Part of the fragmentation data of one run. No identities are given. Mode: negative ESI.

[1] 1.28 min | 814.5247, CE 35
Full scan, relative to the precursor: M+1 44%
MZ,RA
75.9788,7
78.9585,11
152.9952,15
196.1609,7
253.2170,100
254.2202,9
255.2322,11
281.2480,94
417.2406,10
519.6501,7
690.7412,7
714.5042,14
716.5204,9
814.5236,16

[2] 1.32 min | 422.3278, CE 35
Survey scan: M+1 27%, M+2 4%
MZ,RA
59.0135,100

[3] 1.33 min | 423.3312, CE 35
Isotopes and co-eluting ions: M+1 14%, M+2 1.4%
MZ,RA
59.0135,100
60.0168,7
227.2013,7

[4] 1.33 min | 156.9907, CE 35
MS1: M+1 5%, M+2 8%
MZ,RA
59.0135,100

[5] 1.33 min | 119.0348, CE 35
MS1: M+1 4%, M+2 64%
MZ,RA
59.0135,100

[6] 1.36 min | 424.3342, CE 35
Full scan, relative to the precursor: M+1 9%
MZ,RA
59.0135,94
60.0169,14
61.0177,10
78.9585,8
196.0375,8
227.2013,100
228.2034,11

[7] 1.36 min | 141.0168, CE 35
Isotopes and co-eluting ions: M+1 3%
MZ,RA
59.0135,100
78.9185,4

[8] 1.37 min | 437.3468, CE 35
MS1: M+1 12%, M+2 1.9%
MZ,RA
57.9686,7
59.0135,100
60.0169,7
61.9879,17
116.1098,7
126.9326,6
146.9589,7
183.2311,6
223.0720,6
253.2162,7
274.0671,7

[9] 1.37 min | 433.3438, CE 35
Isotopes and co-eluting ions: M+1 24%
MZ,RA
59.0133,6
374.2444,100

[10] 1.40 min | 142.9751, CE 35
MZ,RA
59.0135,100
80.9164,7

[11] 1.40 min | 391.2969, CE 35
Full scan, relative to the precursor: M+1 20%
MZ,RA
59.0133,100
76.9170,27
99.9594,28
182.8113,30
193.1544,30
227.8528,27

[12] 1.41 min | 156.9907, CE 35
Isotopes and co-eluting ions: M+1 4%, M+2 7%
MZ,RA
59.0135,100

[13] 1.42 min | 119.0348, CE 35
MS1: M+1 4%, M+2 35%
MZ,RA
59.0135,100

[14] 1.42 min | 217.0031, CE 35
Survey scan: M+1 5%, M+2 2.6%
MZ,RA
59.0135,100
132.9816,5
174.9917,24
217.0024,6

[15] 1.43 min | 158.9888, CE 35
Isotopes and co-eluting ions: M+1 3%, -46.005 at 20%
MZ,RA
59.0135,100
61.0177,6

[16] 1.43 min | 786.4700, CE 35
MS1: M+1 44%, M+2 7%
MZ,RA
253.2168,100
255.2324,36
452.2778,5
688.4905,38

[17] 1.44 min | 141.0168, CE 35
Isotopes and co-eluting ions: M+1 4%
MZ,RA
59.0135,100
78.9185,9

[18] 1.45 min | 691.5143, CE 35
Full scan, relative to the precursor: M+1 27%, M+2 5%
MZ,RA
140.0112,5
227.2018,5
253.2168,20
254.2204,21
255.2332,100
256.2362,64
257.2398,5
691.5082,27

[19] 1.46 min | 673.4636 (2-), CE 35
MZ,RA
152.9953,15
227.2012,7
253.2169,100
254.2202,16
255.2327,71
256.2359,11
281.2481,7
389.2090,8
391.2249,11

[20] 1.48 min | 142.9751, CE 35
MZ,RA
59.0135,100
80.9165,10

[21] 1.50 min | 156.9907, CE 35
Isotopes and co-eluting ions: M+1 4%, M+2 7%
MZ,RA
59.0135,100

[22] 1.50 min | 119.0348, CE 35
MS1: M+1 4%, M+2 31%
MZ,RA
59.0135,100

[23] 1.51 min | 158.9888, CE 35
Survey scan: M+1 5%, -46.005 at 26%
MZ,RA
59.0135,100
61.0177,7

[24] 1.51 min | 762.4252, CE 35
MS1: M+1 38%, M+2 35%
MZ,RA
140.0116,4
227.2013,18
228.2049,6
253.2169,100
255.2326,37
256.2358,4
688.4915,34

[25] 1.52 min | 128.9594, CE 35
MZ,RA
50.2841,82
58.4444,84
91.1266,82
116.5383,87
123.5485,100

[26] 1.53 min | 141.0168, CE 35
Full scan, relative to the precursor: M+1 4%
MZ,RA
59.0135,100
78.9184,8

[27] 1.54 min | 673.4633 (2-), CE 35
MZ,RA
152.9953,12
227.2016,7
253.2169,100
254.2201,14
255.2326,67
256.2362,10
281.2481,6
389.2086,7
391.2251,12

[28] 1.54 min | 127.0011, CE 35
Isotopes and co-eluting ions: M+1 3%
MZ,RA
59.0135,100
71.0119,7
83.0498,13
93.9849,6

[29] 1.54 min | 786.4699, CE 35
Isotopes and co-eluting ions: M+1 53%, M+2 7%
MZ,RA
253.2168,100
255.2324,37
688.4876,29

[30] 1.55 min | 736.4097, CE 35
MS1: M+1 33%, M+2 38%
MZ,RA
227.2013,100
255.2325,33
662.4764,40

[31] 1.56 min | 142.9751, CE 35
MZ,RA
59.0135,100
80.9165,8

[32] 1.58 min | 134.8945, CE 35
MZ,RA
51.0667,3
59.0135,9
99.9254,36
107.0357,4
134.8942,100

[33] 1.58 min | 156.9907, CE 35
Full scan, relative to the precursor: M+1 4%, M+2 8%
MZ,RA
59.0135,100

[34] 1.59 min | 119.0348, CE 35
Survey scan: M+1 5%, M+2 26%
MZ,RA
59.0135,100

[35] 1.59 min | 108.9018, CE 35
MZ,RA
53.8721,45
83.1125,44
105.5135,56
108.9015,100

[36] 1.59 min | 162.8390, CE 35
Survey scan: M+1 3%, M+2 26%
MZ,RA
53.8994,7
53.9586,9
66.0132,9
89.0844,8
112.8580,8
152.1219,10
162.8385,100

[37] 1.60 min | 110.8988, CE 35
MZ,RA
55.3920,57
66.1660,46
66.9602,48
110.8986,100

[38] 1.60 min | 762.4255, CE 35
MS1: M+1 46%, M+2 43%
MZ,RA
227.2014,4
253.2169,100
255.2327,38
688.4916,34

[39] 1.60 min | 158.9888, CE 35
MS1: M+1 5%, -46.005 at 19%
MZ,RA
59.0135,100
61.0176,6
116.9279,5

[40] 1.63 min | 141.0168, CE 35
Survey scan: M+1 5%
MZ,RA
59.0135,100

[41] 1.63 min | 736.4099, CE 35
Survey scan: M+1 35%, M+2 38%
MZ,RA
227.2012,100
255.2326,35
662.4760,35

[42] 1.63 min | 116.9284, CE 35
MZ,RA
59.0133,23
63.0018,8
99.9254,100
116.9282,64

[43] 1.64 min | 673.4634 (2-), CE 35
MZ,RA
152.9954,16
227.2009,7
253.2169,100
254.2204,14
255.2326,71
256.2357,9
281.2482,6
389.2098,7
391.2249,11

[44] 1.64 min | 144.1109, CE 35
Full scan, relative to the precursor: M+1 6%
MZ,RA
100.9331,90
144.1106,100

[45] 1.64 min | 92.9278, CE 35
MZ,RA
51.9814,40
59.0134,54
65.0142,45
69.0301,33
77.9935,39
92.9275,100

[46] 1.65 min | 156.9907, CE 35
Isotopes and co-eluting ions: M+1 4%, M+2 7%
MZ,RA
59.0135,100

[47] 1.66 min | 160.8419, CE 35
MZ,RA
59.0133,8
82.9425,8
84.0647,6
85.0653,14
160.8416,100

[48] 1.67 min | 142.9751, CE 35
MZ,RA
51.0541,6
59.0135,100
130.8558,6

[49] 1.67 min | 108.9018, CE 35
MZ,RA
66.7527,16
71.6222,17
74.6556,17
76.7820,19
78.7215,16
93.6503,17
98.2614,17
108.9015,100

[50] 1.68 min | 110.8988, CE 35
MZ,RA
53.3892,20
54.2654,20
56.1045,20
57.1496,18
89.2924,21
92.6238,22
93.6392,20
110.8986,100

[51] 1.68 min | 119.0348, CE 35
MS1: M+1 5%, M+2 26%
MZ,RA
59.0135,100

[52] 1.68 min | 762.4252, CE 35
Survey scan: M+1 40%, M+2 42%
MZ,RA
140.0114,4
253.2168,100
255.2326,39
688.4919,32

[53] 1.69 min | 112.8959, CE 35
MZ,RA
58.9077,52
68.9953,100
95.9516,82
112.8956,55

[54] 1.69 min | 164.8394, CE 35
MZ,RA
50.0638,25
52.9096,25
80.0464,25
147.0443,28
164.8361,100

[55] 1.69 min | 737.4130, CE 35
MZ,RA
140.0116,4
227.2011,100
228.2046,42
255.2319,26
256.2358,19
617.2220,4
662.4764,14
663.4785,42

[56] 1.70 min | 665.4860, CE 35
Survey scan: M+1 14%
MZ,RA
78.9585,5
149.9908,6
227.2012,100
228.2047,94
229.2074,50
230.2096,10
255.2327,21
256.2357,39
257.2388,18
369.9993,5
398.3756,6
548.5977,5
597.6543,6
665.4848,31

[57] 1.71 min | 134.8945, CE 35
MZ,RA
59.0133,6
99.9254,43
109.8637,2
112.0377,2
134.8942,100

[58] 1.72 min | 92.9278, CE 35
MZ,RA
65.2040,43
71.5105,44
72.0218,44
76.0122,49
92.9275,100

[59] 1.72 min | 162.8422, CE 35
MZ,RA
56.0553,9
57.9317,9
76.0119,10
103.9121,9
120.1295,9
162.8382,100

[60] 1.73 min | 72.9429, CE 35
MZ,RA
54.6845,98
57.9483,95
64.5480,100
70.2209,100

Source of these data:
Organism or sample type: Vibrio cholerae
Mass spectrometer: Thermo Fusion Orbitrap
Study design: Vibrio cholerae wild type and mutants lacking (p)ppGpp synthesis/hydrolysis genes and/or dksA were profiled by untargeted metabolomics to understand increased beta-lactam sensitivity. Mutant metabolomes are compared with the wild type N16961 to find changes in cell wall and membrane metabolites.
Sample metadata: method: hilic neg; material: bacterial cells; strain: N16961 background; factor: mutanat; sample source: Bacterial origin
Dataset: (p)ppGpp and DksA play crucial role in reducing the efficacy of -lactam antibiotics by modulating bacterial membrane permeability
